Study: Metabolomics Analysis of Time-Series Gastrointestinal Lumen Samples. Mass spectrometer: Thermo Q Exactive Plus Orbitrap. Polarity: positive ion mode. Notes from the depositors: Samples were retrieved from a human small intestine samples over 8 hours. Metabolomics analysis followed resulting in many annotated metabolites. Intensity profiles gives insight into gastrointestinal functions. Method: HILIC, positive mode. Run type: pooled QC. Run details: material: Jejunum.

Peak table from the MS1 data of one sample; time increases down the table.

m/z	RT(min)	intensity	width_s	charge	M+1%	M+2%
129.3335	5.54	1.1e6	3	-	-	-
125.0767	5.54	9.3e5	3	-	-	-
126.0222	5.54	7.7e5	3	-	-	-
120.5740	5.54	5.0e5	2	-	-	-
125.3246	5.54	3.9e5	3	-	-	-
128.0624	5.54	3.9e5	4	-	-	-
129.5842	5.54	2.9e5	3	-	-	-
143.0859	5.54	2.7e5	2	-	-	-
125.3274	5.54	2.5e5	3	-	-	-
596.3540	5.55	1.5e6	5	1	20	-
548.3725	5.55	6.6e5	2	-	-	-
378.2396	5.55	2.8e5	2	-	-	-
339.2693	5.55	2.7e5	3	-	-	-
131.0905	5.56	8.1e5	2	-	-	-
131.0936	5.56	5.0e5	2	-	-	-
92.0371	5.56	4.5e5	3	-	-	-
60.4809	5.56	4.2e5	2	-	-	-
480.2783	5.56	4.0e5	3	-	-	-
233.1504	5.56	3.1e5	3	-	-	-
131.3415	5.56	2.6e5	1	-	-	-
462.2682	5.56	2.5e5	3	-	-	-
498.2895	5.56	8.0e5	3	1	35	-
515.3163	5.56	3.9e5	3	-	-	-
166.0728	5.57	2.6e6	3	1	9	-
741.2782	5.57	9.8e5	4	1	42	-
130.5866	5.57	6.3e5	2	-	-	-
130.5897	5.57	3.8e5	2	-	-	-
580.4099	5.57	3.4e5	3	-	-	-
542.3251	5.58	1.9e6	2	1	24	-
448.3068	5.58	1.4e6	3	1	26	-
495.3806	5.58	3.0e5	3	-	-	-
77.0388	5.59	1.8e6	4	-	-	-
214.1023	5.59	1.0e6	13	-	-	-
214.0347	5.59	7.2e5	3	-	-	-
430.2961	5.59	6.9e5	3	1	26	-
127.5866	5.59	3.2e5	2	-	-	-
431.3854	5.59	2.6e5	2	-	-	-
138.0917	5.59	2.1e6	3	1	9	-
468.3096	5.59	9.6e5	2	-	-	-
416.3016	5.59	3.1e5	3	1	40	-
214.0704	5.59	2.7e5	9	-	-	-
508.3410	5.60	1.2e6	3	1	26	-
578.3942	5.60	6.0e5	2	-	-	-
174.1493	5.60	6.0e5	4	-	-	-
130.0827	5.60	5.7e5	2	-	-	-
573.3582	5.60	4.2e5	2	-	-	-
465.2508	5.61	1.6e6	3	1	28	-
184.0738	5.61	9.0e5	3	-	-	-
98.9844	5.61	3.9e5	3	-	-	-
499.4087	5.61	3.5e5	2	-	-	-
154.0866	5.61	3.0e5	4	-	-	-
508.3766	5.61	2.8e5	3	-	-	-
439.3654	5.61	2.6e5	3	-	-	-
124.3335	5.62	1.2e6	3	-	-	-
60.0447	5.62	1.2e6	22	-	-	-
124.3364	5.62	8.3e5	2	-	-	-
540.3787	5.62	7.0e5	3	-	-	-
497.3008	5.62	6.5e5	2	-	-	-
402.2855	5.62	3.7e5	3	-	-	-
86.0966	5.62	2.6e5	4	-	-	-
478.3289	5.63	8.6e5	2	-	-	-
194.1180	5.63	7.1e5	4	-	-	-
480.3093	5.63	6.2e5	2	-	-	-
125.0001	5.63	5.8e5	3	-	-	-
534.2969	5.63	5.1e5	2	-	-	-
497.1332	5.63	2.7e5	2	-	-	-
358.2709	5.64	1.0e6	3	1	13	-
247.1184	5.64	5.7e5	2	-	-	-
119.0688	5.64	4.4e5	46	-	-	-
503.3153	5.64	3.8e5	2	-	-	-
746.3966	5.64	3.0e5	2	-	-	-
436.1975	5.64	2.4e5	2	-	-	-
379.2965	5.64	6.6e5	2	1	14	-
338.3426	5.64	4.5e5	38	1	30	-
123.5789	5.64	2.9e5	2	-	-	-
552.3787	5.64	2.4e5	2	-	-	-
504.3151	5.65	2.8e6	2	1	32	-
773.3047	5.65	2.2e6	3	1	36	10
77.0387	5.65	1.9e6	4	-	-	-
218.0816	5.65	1.7e6	2	1	15	-
63.9289	5.65	8.1e5	2	-	-	-
515.3160	5.65	4.7e5	3	-	-	-
63.9299	5.65	3.4e5	2	-	-	-
143.8408	5.65	2.7e5	2	-	-	-
648.4638	5.66	6.7e5	2	1	39	-
66.1156	5.66	6.1e5	4	-	-	-
580.3292	5.66	4.9e5	3	1	25	-
492.3100	5.66	3.5e5	2	-	-	-
616.4001	5.66	3.4e5	2	-	-	-
228.1967	5.66	3.1e5	38	-	-	-
602.3845	5.66	2.6e5	2	-	-	-
250.1116	5.66	2.4e5	3	-	-	-
74.0966	5.67	1.9e6	2	-	-	-
306.2798	5.67	1.3e6	2	-	-	-
526.2658	5.67	1.2e6	3	1	42	-
169.2575	5.67	1.1e6	3	-	-	-
523.3525	5.67	8.8e5	2	-	-	-
84.1261	5.67	4.3e5	4	-	-	-
68.1297	5.67	3.7e5	4	-	-	-
295.1693	5.67	2.8e5	3	-	-	-
137.0713	5.67	2.8e5	24	-	-	-
76.0758	5.68	2.2e6	1	-	-	-
201.1027	5.68	6.9e5	4	1	17	-
214.1500	5.68	5.4e5	5	-	-	-
481.3110	5.68	2.5e5	3	-	-	-
199.0831	5.68	8.0e5	3	-	-	-
181.0725	5.68	3.0e5	3	-	-	-
101.0793	5.69	5.8e5	16	-	-	-
61.0400	5.69	4.0e5	15	-	-	-
160.2010	5.69	3.6e5	3	-	-	-
102.1280	5.70	1.2e6	2	-	-	-
214.0745	5.70	5.4e5	4	-	-	-
476.2781	5.70	3.1e5	2	-	-	-
490.2919	5.70	2.8e5	2	-	-	-
74.0966	5.71	2.2e6	3	-	-	-
312.1310	5.71	1.5e6	3	1	13	-
548.3445	5.71	5.3e5	2	1	43	-
214.1441	5.71	3.6e5	4	-	-	-
412.1825	5.71	3.1e5	2	-	-	-
337.2243	5.71	2.9e5	3	-	-	-
120.0811	5.71	2.4e5	3	-	-	-
88.1123	5.72	1.0e6	2	1	7	-
247.1447	5.72	9.5e5	3	1	16	-
198.1773	5.72	2.5e5	37	-	-	-
288.1239	5.73	5.6e5	3	1	23	-
574.3607	5.73	2.6e5	3	-	-	-
509.3600	5.74	1.9e6	4	1	35	5
538.3209	5.74	6.9e5	2	-	-	-
601.3903	5.74	5.9e5	2	1	37	-
522.3554	5.74	5.5e5	4	-	-	-
578.3135	5.74	4.0e5	3	-	-	-
573.3584	5.74	2.6e5	2	-	-	-
102.1280	5.75	1.1e6	3	-	-	-
486.2837	5.75	6.8e5	4	1	33	-
508.3396	5.75	4.5e5	4	-	-	-
195.1232	5.75	4.0e5	43	-	-	-
324.1299	5.75	3.3e5	3	-	-	-
204.0873	5.75	2.9e5	4	-	-	-
77.0388	5.76	1.8e6	4	1	8	-
352.1611	5.76	1.1e6	4	1	16	-
84.0810	5.76	7.1e5	4	-	-	-
196.0975	5.76	6.6e5	4	-	-	-
154.0867	5.76	6.3e5	6	-	-	-
539.3243	5.76	6.2e5	3	1	23	-
245.0596	5.76	5.5e5	5	-	-	-
298.1868	5.76	5.1e5	3	-	-	-
275.1111	5.76	4.8e5	3	-	-	-
290.1177	5.76	3.4e5	5	-	-	-
139.0254	5.76	3.0e5	20	-	-	-
253.1289	5.76	2.8e5	2	-	-	-
481.3280	5.77	1.3e6	3	-	-	-
528.3003	5.77	8.5e5	4	1	35	-
462.3225	5.77	5.4e5	3	1	36	-
214.0299	5.77	4.6e5	2	-	-	-
446.2911	5.77	4.5e5	3	1	29	-
531.3117	5.77	4.5e5	2	-	-	-
466.2939	5.77	4.0e5	2	-	-	-
329.0851	5.77	2.5e5	3	-	-	-
214.1013	5.78	1.1e6	30	-	-	-
60.0641	5.78	5.2e5	18	-	-	-
337.2244	5.78	3.8e5	2	-	-	-
337.1879	5.78	2.9e5	1	-	-	-
498.2606	5.78	2.6e5	2	-	-	-
742.4652	5.78	2.5e5	3	1	32	-
102.1280	5.79	9.8e5	2	-	-	-
214.0744	5.79	5.6e5	33	-	-	-
480.3331	5.79	4.9e5	4	-	-	-
120.0810	5.79	3.9e5	3	-	-	-
172.1084	5.79	3.7e5	2	-	-	-
301.1530	5.79	2.4e5	3	-	-	-
144.9825	5.80	1.6e6	4	-	-	-
382.1993	5.80	2.6e5	3	-	-	-
88.1123	5.80	1.0e6	11	-	-	-
627.3880	5.80	4.8e5	3	1	46	-
431.3853	5.80	3.9e5	36	-	-	-
501.3368	5.81	1.4e6	2	1	27	-
482.3256	5.81	1.1e6	2	-	-	-
483.3268	5.81	9.2e5	2	1	24	-
495.3805	5.81	5.8e5	14	-	-	-
579.2781	5.81	4.7e5	2	1	31	-
484.3102	5.81	4.5e5	2	-	-	-
77.0387	5.82	1.8e6	8	-	-	-
430.2963	5.82	2.7e5	3	-	-	-
90.0915	5.83	2.2e6	3	1	4	-
271.1295	5.83	9.0e5	3	1	11	-
312.1298	5.83	7.5e5	3	1	12	-
480.3096	5.83	6.8e5	2	1	30	-
340.1612	5.83	6.7e5	3	-	-	-
214.0355	5.83	5.7e5	3	-	-	-
466.3173	5.83	5.2e5	3	1	22	46
210.1241	5.83	3.3e5	3	-	-	-
511.3756	5.83	2.7e5	2	-	-	-
165.1027	5.84	4.4e5	3	-	-	-
317.0852	5.84	3.9e5	2	-	-	-
126.0664	5.84	5.0e5	1	-	-	-
533.3458	5.84	4.8e5	3	1	35	-
497.2749	5.84	4.1e5	3	-	-	-
702.4194	5.84	2.5e5	3	1	43	-
102.1280	5.85	1.1e6	7	-	-	-
528.3194	5.85	6.1e5	3	1	37	-
